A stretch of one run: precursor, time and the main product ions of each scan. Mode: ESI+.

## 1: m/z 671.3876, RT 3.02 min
Mz = [671.381, 291.944, 199.130, 561.087, 345.172, 489.061, 132.005, 669.220, 231.053, 516.200, 633.188, 181.014, 163.055, 139.031, 248.128, 622.031, 409.268, 556.533, 137.061, 348.992, 537.191, 588.653]
relInt = [100, 15, 14, 12, 12, 12, 11, 11, 10, 10, 10, 10, 9, 9, 9, 9, 9, 9, 8, 8, 8, 8]

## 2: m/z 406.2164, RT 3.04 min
Mz = [406.217, 404.210, 177.116, 403.711, 188.104, 215.091, 362.105, 145.035, 193.068, 363.978, 210.113, 301.065, 111.077, 265.159, 167.050, 304.992, 375.137, 382.029, 189.047, 371.196, 285.022, 338.110]
relInt = [100, 8, 5, 4, 3, 3, 3, 3, 3, 3, 3, 3, 3, 3, 3, 3, 3, 3, 3, 3, 3, 3]

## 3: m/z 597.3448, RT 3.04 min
Mz = [597.343, 570.220, 420.154, 584.593, 259.119, 390.175, 239.110, 245.975, 520.685, 443.094, 301.069, 191.154, 375.200, 207.070, 322.145, 323.089, 470.871, 351.124, 397.135, 185.043, 270.031, 189.030]
relInt = [100, 12, 11, 11, 11, 11, 11, 10, 10, 9, 9, 8, 8, 8, 8, 8, 8, 8, 8, 7, 7, 7]

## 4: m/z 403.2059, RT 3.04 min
Mz = [188.098, 197.094, 164.104, 261.307, 205.030, 107.086, 150.919, 383.191, 354.187, 115.955, 133.083, 377.033, 277.097, 378.008, 211.136, 379.003, 157.074, 173.128, 372.012, 381.195, 212.911, 371.977]
relInt = [100, 67, 59, 57, 54, 51, 48, 48, 46, 44, 43, 43, 40, 40, 38, 38, 36, 36, 36, 36, 35, 35]

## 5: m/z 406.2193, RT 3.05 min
Mz = [406.216, 89.061, 267.089, 404.204, 181.049, 314.122, 234.051, 119.088, 209.043, 211.173, 121.065, 397.202, 188.106, 307.055, 361.015, 403.212, 266.168, 299.041, 379.152, 168.106, 245.077, 167.067]
relInt = [100, 8, 7, 6, 5, 4, 4, 4, 4, 4, 4, 4, 4, 4, 4, 4, 3, 3, 3, 3, 3, 3]

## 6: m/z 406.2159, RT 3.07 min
Mz = [406.216, 404.208, 317.090, 245.061, 166.085, 403.707, 155.105, 223.137, 284.055, 354.121, 189.108, 210.108, 211.117, 295.173, 149.091, 161.064, 217.078, 163.039, 181.050, 221.139, 398.931, 221.101]
relInt = [100, 14, 14, 11, 10, 10, 10, 10, 10, 10, 9, 9, 8, 8, 8, 8, 7, 7, 7, 7, 7, 7]

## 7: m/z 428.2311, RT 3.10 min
Mz = [428.232, 425.720, 232.073, 268.730, 222.961, 232.137, 124.085, 396.244, 425.230, 167.107, 176.065, 398.111, 250.079, 259.114, 270.107, 327.107, 417.211, 267.051, 307.129, 188.107, 259.097, 184.109]
relInt = [100, 11, 7, 6, 6, 6, 5, 5, 5, 5, 5, 5, 5, 5, 5, 5, 5, 4, 4, 4, 4, 4]

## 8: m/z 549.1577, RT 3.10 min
Mz = [549.160, 547.177, 188.076, 513.167, 298.950, 198.072, 325.068, 193.109, 446.100, 450.186, 464.540, 330.714, 416.491, 445.291, 461.089, 492.582, 534.278, 189.132, 241.047, 254.139, 351.038, 345.118]
relInt = [100, 15, 8, 7, 7, 6, 6, 6, 6, 6, 6, 6, 6, 6, 6, 6, 6, 5, 5, 5, 5, 5]

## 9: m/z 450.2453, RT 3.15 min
Mz = [450.242, 448.243, 447.752, 447.221, 447.197, 395.212, 177.110, 433.820, 355.065, 439.276, 324.951, 252.164, 145.055, 165.125, 287.129, 357.134, 278.098, 373.106, 149.101, 285.014, 428.951, 90.066]
relInt = [100, 11, 9, 7, 6, 6, 6, 5, 5, 5, 5, 4, 4, 4, 4, 4, 4, 4, 3, 3, 3, 3]

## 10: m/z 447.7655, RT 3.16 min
Mz = [188.105, 89.065, 405.059, 261.086, 280.064, 190.036, 224.982, 232.130, 252.986, 374.107, 443.844, 415.255, 447.768, 136.076, 387.026, 402.702, 439.261, 210.119, 329.026, 359.117, 431.110, 284.060]
relInt = [100, 49, 38, 37, 36, 35, 35, 35, 35, 35, 35, 34, 34, 33, 31, 31, 30, 29, 29, 28, 28, 27]

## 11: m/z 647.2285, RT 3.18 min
Mz = [647.234, 644.012, 572.166, 421.056, 379.049, 490.111, 526.521, 245.079, 458.120, 621.342, 321.188, 410.177, 251.126, 294.158, 179.068, 516.683, 403.065, 412.095, 473.179, 535.097, 536.684, 617.884]
relInt = [100, 31, 11, 10, 10, 10, 9, 8, 8, 8, 8, 8, 7, 7, 7, 7, 6, 6, 6, 6, 6, 6]

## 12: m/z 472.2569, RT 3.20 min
Mz = [472.257, 469.755, 461.269, 187.029, 210.113, 265.162, 254.137, 173.082, 381.772, 412.960, 162.051, 167.023, 188.106, 223.132, 153.090, 470.741, 184.081, 335.183, 175.030, 334.185, 411.164, 339.001]
relInt = [100, 24, 13, 8, 7, 7, 7, 7, 7, 7, 6, 6, 6, 6, 6, 6, 6, 6, 5, 5, 5, 5]

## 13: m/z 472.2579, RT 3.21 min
Mz = [472.258, 469.253, 469.747, 232.130, 470.268, 365.966, 166.093, 144.077, 89.049, 182.045, 381.822, 89.069, 186.081, 315.148, 144.094, 317.170, 319.152, 181.035, 254.146, 306.101, 344.684, 463.048]
relInt = [100, 14, 13, 11, 9, 8, 8, 8, 7, 7, 7, 7, 7, 6, 6, 6, 6, 6, 6, 6, 6, 6]

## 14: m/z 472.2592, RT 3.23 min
Mz = [472.257, 242.119, 243.157, 167.115, 172.950, 237.151, 392.178, 461.270, 328.121, 397.151, 442.150, 470.252, 292.115, 157.019, 469.285, 125.096, 308.105, 313.164, 161.070, 387.308, 393.825, 421.200]
relInt = [100, 12, 11, 10, 10, 10, 10, 9, 9, 9, 9, 9, 8, 8, 8, 7, 7, 7, 7, 7, 7, 7]

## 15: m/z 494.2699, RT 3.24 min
Mz = [494.274, 491.763, 491.252, 250.066, 484.279, 399.163, 197.033, 342.942, 399.215, 433.910, 211.029, 290.121, 227.058, 477.532, 483.262, 491.806, 136.004, 317.131, 403.046, 405.034, 492.675, 463.703]
relInt = [100, 29, 18, 15, 15, 12, 11, 11, 11, 11, 11, 11, 10, 10, 10, 10, 10, 10, 10, 10, 10, 9]

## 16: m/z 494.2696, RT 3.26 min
Mz = [494.267, 491.273, 203.761, 214.938, 285.922, 410.726, 210.113, 491.415, 274.073, 220.156, 273.016, 177.063, 166.910, 239.103, 425.027, 483.288, 193.073, 200.035, 319.102, 291.052, 302.032, 303.007]
relInt = [100, 15, 7, 7, 7, 6, 6, 6, 6, 5, 5, 5, 5, 5, 5, 5, 5, 5, 5, 4, 4, 4]

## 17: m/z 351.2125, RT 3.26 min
Mz = [351.213, 349.162, 209.067, 349.195, 293.137, 145.099, 293.218, 307.142, 190.001, 195.044, 123.039, 134.916, 263.931, 269.159, 294.144, 332.952, 337.307, 183.121, 236.085, 256.113, 237.080, 245.146]
relInt = [100, 15, 14, 13, 11, 9, 9, 9, 8, 7, 6, 6, 6, 6, 6, 6, 6, 5, 5, 5, 5, 5]

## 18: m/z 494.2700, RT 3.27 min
Mz = [494.271, 491.258, 232.127, 492.235, 323.021, 299.118, 484.298, 310.126, 427.093, 439.727, 118.078, 412.686, 267.117, 451.906, 325.131, 404.054, 413.138, 443.540, 171.029, 297.128, 318.894, 491.794]
relInt = [100, 24, 10, 8, 8, 7, 6, 6, 6, 6, 6, 6, 6, 6, 5, 5, 5, 5, 5, 5, 5, 5]

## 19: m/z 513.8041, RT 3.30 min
Mz = [177.111, 233.067, 505.789, 133.055, 135.122, 212.168, 408.931, 491.261, 349.167, 178.076, 333.185, 229.130, 411.168, 498.247, 240.003, 268.170, 89.061, 293.098, 434.515, 472.736, 275.147, 411.072]
relInt = [100, 84, 84, 80, 73, 67, 67, 67, 65, 61, 59, 57, 57, 57, 55, 55, 53, 53, 53, 53, 51, 51]

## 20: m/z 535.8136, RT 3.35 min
Mz = [188.100, 207.077, 148.004, 233.074, 331.125, 426.215, 413.268, 515.158, 527.321, 379.127, 533.222, 393.068, 494.518, 502.249, 170.119, 476.513, 509.672, 317.012, 487.058, 184.081, 221.113, 175.104]
relInt = [100, 98, 95, 89, 89, 86, 84, 82, 77, 75, 68, 64, 64, 64, 61, 61, 61, 59, 57, 55, 55, 52]

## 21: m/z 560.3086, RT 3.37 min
Mz = [560.309, 557.302, 557.814, 430.148, 237.036, 389.126, 220.133, 402.061, 551.321, 472.165, 496.164, 188.152, 207.148, 443.136, 238.116, 355.167, 501.333, 321.044, 177.095, 354.143, 388.078, 447.092]
relInt = [100, 13, 9, 8, 8, 8, 8, 8, 8, 7, 7, 7, 7, 7, 7, 7, 7, 6, 6, 6, 6, 6]

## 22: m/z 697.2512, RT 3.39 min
Mz = [697.248, 695.243, 177.110, 464.178, 526.790, 544.144, 184.070, 501.370, 360.094, 454.090, 627.751, 496.763, 620.167, 553.125, 694.819, 224.995, 668.970, 205.052, 394.667, 427.165, 531.719, 539.853]
relInt = [100, 23, 19, 14, 12, 11, 11, 10, 10, 10, 10, 9, 9, 9, 9, 8, 8, 7, 7, 7, 7, 7]

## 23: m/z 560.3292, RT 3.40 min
Mz = [177.114, 243.153, 89.057, 221.141, 307.121, 351.110, 133.087, 343.244, 223.019, 221.017, 471.187, 489.235, 259.011, 512.754, 149.015, 284.092, 494.090, 154.092, 241.945, 515.039, 524.129, 558.295]
relInt = [100, 78, 77, 56, 44, 43, 39, 38, 37, 35, 34, 34, 33, 33, 32, 32, 32, 31, 30, 30, 30, 30]

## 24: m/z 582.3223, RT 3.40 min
Mz = [582.321, 579.314, 386.062, 325.046, 580.310, 184.076, 540.907, 498.139, 231.052, 553.333, 380.108, 434.993, 571.341, 254.145, 342.980, 413.964, 210.116, 292.121, 425.036, 562.365, 572.297, 319.118]
relInt = [100, 12, 12, 11, 11, 10, 10, 10, 9, 9, 8, 8, 8, 8, 8, 7, 7, 7, 7, 7, 7, 7]

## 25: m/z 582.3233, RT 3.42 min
Mz = [582.325, 579.317, 268.085, 207.053, 580.344, 128.064, 181.046, 221.142, 342.102, 448.947, 426.075, 571.337, 276.169, 184.072, 188.096, 407.119, 537.510, 89.064, 426.993, 210.116, 519.624, 167.035]
relInt = [100, 20, 15, 14, 12, 11, 11, 10, 10, 9, 8, 8, 8, 8, 8, 8, 8, 7, 7, 7, 7, 7]

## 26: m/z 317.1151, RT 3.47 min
Mz = [317.117, 107.049, 185.040, 291.037, 194.045, 237.025, 260.098, 133.064, 251.096, 259.089, 267.043, 98.977, 182.997, 283.180, 196.196, 309.039, 249.024, 249.086, 261.104, 263.101, 170.995, 136.060]
relInt = [100, 40, 30, 15, 13, 11, 11, 10, 9, 9, 8, 8, 8, 8, 7, 7, 7, 7, 7, 7, 6, 6]

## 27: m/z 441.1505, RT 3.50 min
Mz = [441.148, 439.224, 378.043, 144.076, 191.021, 242.097, 305.205, 271.092, 167.108, 201.061, 378.009, 390.997, 258.062, 376.103, 417.085, 438.295, 185.051, 439.194, 173.120, 179.113, 278.939, 367.039]
relInt = [100, 13, 12, 11, 11, 10, 10, 10, 9, 9, 9, 9, 9, 9, 8, 8, 8, 8, 8, 8, 8, 8]

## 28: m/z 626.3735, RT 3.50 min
Mz = [623.032, 624.038, 541.010, 622.027, 393.969, 133.087, 540.014, 244.931, 243.937, 478.998, 125.993, 185.947, 331.954, 287.955, 477.000, 624.318, 89.059, 267.938, 542.001, 244.157, 535.818, 413.978]
relInt = [100, 19, 10, 10, 6, 6, 5, 5, 5, 5, 5, 5, 5, 5, 4, 4, 4, 4, 4, 4, 4, 4]

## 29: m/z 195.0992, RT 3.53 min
Mz = [195.100, 135.042, 172.097, 180.073, 174.049, 107.071, 135.080, 183.042, 89.060, 150.097, 133.053]
relInt = [100, 22, 11, 10, 8, 7, 7, 7, 6, 6, 5]

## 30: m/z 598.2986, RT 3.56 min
Mz = [184.073, 598.300, 595.363, 596.331, 595.277, 185.087, 124.999, 581.765, 138.059, 259.027, 451.736, 366.987, 473.007, 348.179, 368.124, 289.103, 596.380, 210.040, 532.612, 570.992, 167.077, 541.904]
relInt = [100, 83, 21, 12, 9, 8, 7, 7, 7, 6, 6, 5, 5, 5, 5, 5, 5, 5, 5, 5, 4, 4]

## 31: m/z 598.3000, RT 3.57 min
Mz = [184.074, 598.301, 185.078, 596.320, 595.355, 312.984, 411.195, 363.255, 288.171, 359.958, 264.171, 168.080, 539.222, 548.879, 536.146, 291.156, 426.117, 453.361, 559.625, 296.912, 377.127, 381.200]
relInt = [100, 53, 18, 14, 13, 11, 10, 10, 10, 10, 9, 9, 9, 8, 7, 7, 7, 7, 7, 7, 7, 7]

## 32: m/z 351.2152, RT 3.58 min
Mz = [351.213, 349.200, 333.207, 107.052, 265.131, 313.102, 254.962, 349.117, 209.991, 80.950, 151.073, 310.064, 320.894, 349.266, 333.185, 181.038, 219.063, 291.153, 160.925, 227.077, 334.304, 259.080]
relInt = [100, 13, 5, 4, 4, 4, 4, 4, 3, 3, 3, 3, 3, 3, 3, 2, 2, 2, 2, 2, 2, 2]

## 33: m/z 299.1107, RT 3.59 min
Mz = [299.111, 177.110, 257.246, 95.092, 206.010, 235.091, 158.999, 220.059, 185.074, 144.070, 154.132, 275.074, 198.051, 267.078, 185.000, 83.059, 221.187, 277.084, 290.995, 297.202, 192.042, 227.043]
relInt = [100, 16, 16, 12, 10, 10, 9, 9, 9, 8, 8, 8, 7, 7, 7, 6, 6, 6, 6, 6, 6, 6]

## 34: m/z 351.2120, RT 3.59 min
Mz = [351.213, 349.197, 165.090, 349.168, 333.208, 191.959, 145.071, 213.921, 247.081, 251.093, 287.197, 151.081, 301.098, 315.157, 125.093, 307.166, 97.103, 215.145, 229.899, 277.184, 185.123, 332.192]
relInt = [100, 24, 10, 9, 7, 5, 4, 4, 4, 4, 4, 4, 4, 4, 4, 4, 4, 4, 4, 3, 3, 3]

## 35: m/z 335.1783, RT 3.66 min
Mz = [335.183, 290.180, 219.058, 321.994, 331.128, 150.070, 254.084, 120.081, 142.996, 264.930, 194.009, 183.020, 153.049, 205.036, 151.037, 174.994, 190.052, 209.902, 260.932, 123.043, 246.111, 249.926]
relInt = [100, 11, 10, 10, 10, 9, 9, 8, 8, 8, 7, 7, 7, 7, 7, 7, 7, 7, 7, 6, 6, 6]

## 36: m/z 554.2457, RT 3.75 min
Mz = [554.245, 518.226, 551.320, 536.243, 166.089, 265.170, 500.205, 147.078, 526.654, 177.109, 334.415, 397.909, 496.107, 520.297, 515.294, 537.571, 489.513, 115.049, 192.081, 485.075, 501.306, 181.043]
relInt = [100, 28, 21, 21, 16, 16, 14, 12, 12, 11, 11, 11, 11, 11, 11, 10, 10, 10, 9, 9, 9, 9]

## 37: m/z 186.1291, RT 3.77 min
Mz = [163.114, 186.126, 181.119, 127.093, 182.126, 108.931, 164.119, 163.953, 168.146, 173.083, 144.161, 175.016, 75.025, 79.019, 126.969, 161.089, 81.065, 156.976, 163.935, 89.041, 135.079, 153.015]
relInt = [100, 26, 23, 18, 10, 9, 9, 8, 8, 8, 8, 7, 7, 7, 7, 7, 6, 6, 6, 6, 5, 5]

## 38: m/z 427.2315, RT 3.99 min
Mz = [427.233, 403.700, 382.102, 412.792, 219.127, 235.106, 298.105, 260.127, 344.154, 327.197, 165.010, 330.004, 179.054, 271.043, 384.038, 255.061, 424.735, 326.252, 133.084, 221.118, 301.180, 355.225]
relInt = [100, 11, 11, 11, 11, 10, 10, 9, 9, 8, 8, 8, 8, 8, 8, 7, 7, 7, 7, 7, 7, 7]

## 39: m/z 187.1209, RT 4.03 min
Mz = [187.120, 165.074, 183.014, 164.003, 168.100, 163.113, 184.074, 106.064, 181.044, 121.095, 157.073]
relInt = [100, 13, 9, 5, 5, 4, 4, 4, 4, 3, 3]

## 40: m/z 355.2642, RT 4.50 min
Mz = [355.262, 167.110, 293.215, 246.971, 199.155, 227.174, 165.093, 107.082, 298.041, 241.153, 255.033, 119.082, 353.002, 185.133, 227.149, 130.085, 193.049, 313.200, 95.086, 245.154, 310.191, 147.082]
relInt = [100, 23, 16, 14, 13, 11, 10, 10, 8, 8, 8, 8, 8, 7, 7, 7, 7, 7, 7, 7, 7, 6]

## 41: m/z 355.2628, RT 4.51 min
Mz = [355.267, 273.182, 261.190, 124.088, 216.933, 142.916, 211.153, 353.222, 133.107, 274.164, 147.114, 168.113, 212.152, 288.919, 119.087, 193.130, 353.184, 131.082, 227.181, 300.209, 305.152, 139.006]
relInt = [100, 23, 16, 14, 11, 11, 11, 11, 10, 10, 10, 10, 9, 9, 9, 9, 8, 8, 8, 8, 8, 8]

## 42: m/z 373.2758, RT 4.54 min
Mz = [355.262, 356.268, 373.280, 358.015, 247.934, 319.957, 248.170, 245.149, 227.142, 307.068, 339.149, 339.750, 340.003, 309.117, 308.039, 338.121, 133.102, 173.131, 236.943, 245.889, 153.034, 185.131]
relInt = [100, 28, 18, 11, 10, 9, 8, 8, 7, 7, 7, 7, 6, 6, 6, 6, 6, 6, 6, 6, 5, 5]

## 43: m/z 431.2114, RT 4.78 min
Mz = [133.064, 297.134, 429.309, 297.100, 262.974, 141.983, 280.144, 377.021, 149.022, 87.045, 373.008, 105.074, 158.004, 318.993, 225.086, 279.114, 302.300, 422.874, 189.012, 169.120, 290.921, 313.243]
relInt = [100, 23, 17, 15, 14, 12, 12, 12, 11, 11, 10, 9, 9, 9, 8, 8, 8, 8, 8, 8, 8, 8]

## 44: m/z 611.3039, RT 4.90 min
Mz = [611.296, 609.326, 437.229, 504.699, 201.137, 593.353, 213.038, 423.194, 321.234, 173.077, 233.054, 537.157, 102.068, 583.006, 175.018, 258.204, 475.480, 506.970, 499.241, 558.159, 319.167, 331.954]
relInt = [100, 23, 15, 12, 11, 11, 10, 10, 10, 9, 9, 9, 8, 8, 8, 8, 8, 8, 8, 8, 8, 8]

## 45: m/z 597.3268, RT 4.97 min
Mz = [597.330, 595.342, 173.078, 115.078, 181.081, 395.342, 409.214, 402.031, 579.318, 595.396, 159.078, 272.173, 437.215, 522.643, 407.240, 424.267, 472.865, 519.621, 165.035, 389.104, 411.212, 581.054]
relInt = [100, 21, 11, 10, 9, 9, 9, 8, 8, 8, 8, 7, 7, 7, 7, 7, 7, 7, 7, 7, 7, 7]

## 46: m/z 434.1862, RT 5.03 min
Mz = [119.085, 415.206, 135.078, 120.091, 416.214, 417.214, 300.103, 367.149, 303.125, 175.061, 119.058, 221.036, 128.062, 147.067, 228.998, 281.136, 352.668, 171.053, 233.808, 282.152, 107.087, 153.035]
relInt = [100, 29, 26, 11, 11, 10, 9, 8, 8, 8, 7, 7, 7, 6, 6, 6, 6, 5, 5, 5, 5, 5]

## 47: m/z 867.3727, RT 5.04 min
Mz = [453.168, 454.170, 437.188, 455.174, 450.270, 332.042, 748.216, 734.235, 542.171, 151.070, 578.160, 611.216, 231.063, 267.091, 523.519, 286.971, 584.951, 399.148, 623.350, 767.643, 790.170, 136.081]
relInt = [100, 38, 13, 12, 6, 6, 6, 5, 5, 5, 5, 5, 4, 4, 4, 4, 4, 4, 4, 4, 4, 4]

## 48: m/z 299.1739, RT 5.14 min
Mz = [253.189, 201.123, 205.010, 297.238, 196.105, 109.101, 281.128, 213.043, 223.000, 95.040, 149.133, 235.183, 275.004, 279.226, 257.252, 281.263, 265.109, 297.165, 229.079, 165.117, 86.094, 136.120]
relInt = [100, 70, 63, 63, 59, 57, 57, 54, 54, 52, 52, 52, 52, 52, 48, 48, 46, 46, 44, 41, 39, 39]

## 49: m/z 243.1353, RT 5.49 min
Mz = [243.136, 191.089, 232.109, 229.968, 132.988, 120.980, 142.945, 181.982, 225.202, 147.028]
relInt = [100, 8, 8, 6, 5, 5, 5, 4, 4, 4]

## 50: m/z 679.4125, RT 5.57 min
Mz = [679.417, 386.434, 491.322, 458.911, 315.150, 446.059, 214.127, 365.229, 239.159, 575.603, 676.427, 283.196, 318.045, 538.715, 577.249, 422.024, 643.935, 273.073, 81.070, 183.139, 285.091, 330.056]
relInt = [100, 16, 16, 14, 12, 11, 10, 8, 8, 8, 8, 8, 8, 8, 8, 8, 8, 7, 7, 7, 7, 7]

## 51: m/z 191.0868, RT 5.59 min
Mz = [191.084, 133.035, 129.001, 81.033, 158.097, 165.070, 189.072, 119.074, 164.983, 109.024, 167.963]
relInt = [100, 10, 10, 8, 8, 8, 8, 7, 6, 5, 5]

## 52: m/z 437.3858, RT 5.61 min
Mz = [437.385, 157.098, 435.313, 139.088, 99.059, 325.320, 249.989, 187.146, 196.993, 412.120, 228.132, 281.286, 435.366, 163.115, 359.996, 203.088, 378.052, 429.050, 155.074, 240.912, 246.951, 261.212]
relInt = [100, 42, 27, 18, 10, 10, 9, 8, 8, 8, 7, 7, 7, 6, 6, 6, 6, 6, 6, 6, 6, 6]

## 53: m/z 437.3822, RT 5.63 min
Mz = [437.386, 157.097, 325.318, 435.363, 368.915, 226.956, 125.100, 197.144, 374.056, 390.149, 238.179, 350.680, 197.097, 309.090, 362.105, 395.158, 412.170, 230.953, 375.254, 414.169, 419.182, 351.207]
relInt = [100, 25, 22, 16, 11, 11, 10, 10, 10, 10, 8, 8, 8, 7, 7, 7, 7, 7, 7, 7, 7, 7]

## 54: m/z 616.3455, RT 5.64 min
Mz = [274.927, 540.006, 246.923, 248.917, 332.938, 187.949, 583.070, 227.207, 245.937, 523.164, 243.944, 215.139, 287.947, 477.996, 189.091, 290.013, 541.003, 213.918, 247.919, 341.242, 552.302, 250.911]
relInt = [100, 84, 77, 75, 75, 66, 60, 58, 52, 52, 51, 49, 48, 48, 47, 47, 47, 44, 44, 44, 42, 41]

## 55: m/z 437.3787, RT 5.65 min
Mz = [437.384, 157.096, 227.120, 408.210, 325.131, 83.049, 93.069, 207.126, 224.153, 325.282, 321.170, 356.702, 404.165, 374.004, 434.240, 434.087, 281.297, 435.156, 295.319, 324.950, 392.440, 401.234]
relInt = [100, 65, 9, 9, 9, 8, 8, 8, 8, 8, 8, 8, 8, 7, 7, 6, 6, 6, 6, 6, 6, 6]

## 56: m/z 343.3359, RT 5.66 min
Mz = [282.279, 283.282, 283.322, 326.303, 323.193, 125.099, 327.315, 223.065, 277.109, 145.017, 330.092, 105.104, 324.239]
relInt = [100, 32, 9, 9, 7, 7, 7, 6, 6, 5, 5, 5, 5]

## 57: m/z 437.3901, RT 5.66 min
Mz = [437.386, 157.097, 435.319, 435.385, 407.820, 269.003, 139.083, 316.094, 325.169, 155.127, 195.137, 295.205, 370.184, 418.170, 421.140, 131.029, 181.021, 215.183, 307.128, 345.176, 405.163, 364.124]
relInt = [100, 34, 16, 16, 10, 9, 9, 9, 9, 9, 8, 7, 7, 7, 7, 6, 6, 6, 6, 6, 6, 6]

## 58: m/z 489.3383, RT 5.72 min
Mz = [419.178, 401.168, 489.342, 437.186, 442.192, 383.151, 420.184, 424.196, 487.347, 438.192, 277.004, 460.207, 327.129, 311.930, 443.195, 419.057, 259.025, 384.160, 400.935, 229.085, 295.026, 464.194]
relInt = [100, 60, 52, 45, 22, 22, 18, 16, 15, 14, 13, 12, 10, 9, 9, 8, 8, 8, 8, 8, 8, 7]

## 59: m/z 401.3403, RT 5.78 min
Mz = [282.279, 401.334, 399.305, 306.962, 201.056, 129.066, 157.102, 376.998, 357.177, 343.266, 296.085, 347.292, 289.102, 251.999, 111.082, 283.287, 399.209, 362.903, 379.153]
relInt = [100, 49, 13, 11, 10, 10, 10, 10, 9, 8, 8, 8, 7, 7, 7, 7, 7, 6, 6]

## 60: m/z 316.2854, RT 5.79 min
Mz = [316.282, 106.087, 88.077, 107.088, 258.137, 216.986, 201.985, 255.230, 282.093, 301.064, 240.992, 298.093, 267.979, 294.099, 201.111, 276.016, 185.090, 232.904, 283.068, 256.228, 256.167, 286.021]
relInt = [100, 57, 33, 13, 11, 10, 10, 9, 9, 9, 8, 8, 7, 7, 7, 6, 6, 6, 6, 6, 5, 5]

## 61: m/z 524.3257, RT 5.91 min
Mz = [524.322, 521.349, 522.334, 390.083, 184.071, 433.188, 250.846, 263.241, 328.672, 122.096, 324.161, 407.034, 183.142, 315.205, 503.328, 326.311, 341.226, 371.040, 434.193, 277.005, 294.219, 83.087]
relInt = [100, 25, 18, 14, 12, 10, 10, 9, 9, 8, 8, 8, 8, 8, 8, 8, 7, 7, 7, 6, 6, 6]

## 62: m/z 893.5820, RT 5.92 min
Mz = [893.577, 779.486, 421.151, 255.033, 386.058, 523.702, 554.316, 724.333, 779.426, 492.077, 424.950, 508.753, 777.302, 580.281, 891.423, 191.091, 212.066, 386.184, 675.262, 821.060, 888.815, 297.117]
relInt = [100, 8, 8, 7, 6, 6, 6, 6, 6, 6, 6, 6, 6, 5, 5, 5, 5, 5, 5, 5, 5, 5]

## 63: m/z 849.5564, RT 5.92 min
Mz = [849.550, 722.991, 695.384, 184.074, 845.602, 259.095, 783.855, 408.182, 597.669, 614.732, 305.246, 441.133, 836.469, 564.779, 251.199, 283.125, 801.011, 242.281, 347.169, 227.127, 325.274, 503.701]
relInt = [100, 9, 8, 7, 7, 7, 7, 7, 7, 7, 6, 6, 6, 6, 6, 6, 6, 6, 6, 5, 5, 5]
